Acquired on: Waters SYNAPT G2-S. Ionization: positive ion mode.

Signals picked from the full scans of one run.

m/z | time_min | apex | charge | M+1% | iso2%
179.064 | 14.46 | 1.7e2 | - | - | -
219.927 | 14.46 | 1.1e2 | - | - | -
237.222 | 14.46 | 1.1e2 | - | - | -
193.917 | 14.46 | 7.1e1 | - | - | -
145.977 | 14.46 | 6.2e1 | - | - | -
181.073 | 14.48 | 1.5e2 | - | - | -
208.980 | 14.48 | 1.4e2 | - | - | -
258.886 | 14.48 | 1.3e2 | - | - | -
264.934 | 14.48 | 1.2e2 | - | - | -
144.034 | 14.48 | 1.1e2 | - | - | -
196.913 | 14.48 | 1.0e2 | - | - | -
251.914 | 14.48 | 8.6e1 | - | - | -
246.861 | 14.48 | 6.7e1 | - | - | -
413.267 | 14.50 | 2.1e2 | - | - | -
207.113 | 14.50 | 1.4e2 | - | - | -
223.208 | 14.50 | 7.1e1 | - | - | -
311.881 | 14.52 | 1.3e2 | - | - | -
135.992 | 14.52 | 9.3e1 | - | - | -
202.963 | 14.52 | 7.5e1 | - | - | -
190.934 | 14.54 | 4.9e2 | - | - | -
192.950 | 14.54 | 2.8e2 | - | - | -
213.887 | 14.54 | 7.0e1 | - | - | -
136.931 | 14.56 | 1.2e2 | - | - | -
247.895 | 14.56 | 9.8e1 | - | - | -
237.934 | 14.58 | 3.5e2 | - | - | -
187.127 | 14.58 | 9.1e1 | - | - | -
261.908 | 14.60 | 1.3e2 | - | - | -
245.894 | 14.60 | 1.2e2 | - | - | -
153.066 | 14.60 | 1.1e2 | - | - | -
101.942 | 14.61 | 2.7e2 | - | - | -
279.863 | 14.61 | 1.5e2 | - | - | -
184.970 | 14.61 | 1.2e2 | - | - | -
138.991 | 14.61 | 1.1e2 | - | - | -
221.116 | 14.61 | 8.2e1 | - | - | -
247.892 | 14.63 | 1.6e2 | - | - | -
150.964 | 14.63 | 1.4e2 | - | - | -
127.972 | 14.63 | 1.3e2 | - | - | -
225.900 | 14.63 | 7.8e1 | - | - | -
222.958 | 14.65 | 1.3e2 | - | - | -
105.005 | 14.65 | 1.3e2 | - | - | -
138.986 | 14.65 | 9.8e1 | - | - | -
275.889 | 14.66 | 2.8e2 | - | - | -
218.866 | 14.66 | 1.0e2 | - | - | -
141.983 | 14.66 | 1.0e2 | - | - | -
152.071 | 14.68 | 6.1e2 | 1 | 17 | -
139.989 | 14.68 | 2.3e2 | - | - | -
182.082 | 14.68 | 1.7e2 | - | - | -
194.927 | 14.68 | 1.6e2 | - | - | -
180.975 | 14.68 | 1.5e2 | - | - | -
126.092 | 14.68 | 1.1e2 | - | - | -
183.114 | 14.68 | 6.1e1 | - | - | -
315.053 | 14.70 | 1.0e2 | - | - | -
173.983 | 14.72 | 1.8e2 | - | - | -
413.264 | 14.72 | 1.4e2 | - | - | -
223.206 | 14.72 | 1.1e2 | - | - | -
126.987 | 14.73 | 9.1e1 | - | - | -
132.004 | 14.75 | 1.5e2 | - | - | -
226.900 | 14.75 | 1.2e2 | - | - | -
160.964 | 14.77 | 2.7e2 | - | - | -
112.957 | 14.77 | 2.5e2 | - | - | -
179.065 | 14.77 | 1.5e2 | - | - | -
135.994 | 14.77 | 9.3e1 | - | - | -
194.907 | 14.77 | 9.2e1 | - | - | -
130.979 | 14.77 | 8.9e1 | - | - | -
186.100 | 14.78 | 2.0e2 | - | - | -
332.096 | 14.78 | 1.4e2 | - | - | -
396.792 | 14.81 | 1.0e2 | - | - | -
220.114 | 14.81 | 8.3e1 | - | - | -
127.977 | 14.81 | 8.0e1 | - | - | -
121.008 | 14.81 | 7.4e1 | - | - | -
120.023 | 14.81 | 7.2e1 | - | - | -
131.003 | 14.85 | 4.1e2 | - | - | -
116.952 | 14.85 | 3.1e2 | - | - | -
268.915 | 14.85 | 1.8e2 | - | - | -
208.943 | 14.85 | 1.4e2 | - | - | -
114.965 | 14.85 | 1.0e2 | - | - | -
192.951 | 14.86 | 2.4e2 | - | - | -
191.939 | 14.86 | 1.5e2 | - | - | -
114.067 | 14.88 | 1.3e2 | - | - | -
141.985 | 14.90 | 8.8e1 | - | - | -
248.956 | 14.90 | 5.9e1 | - | - | -
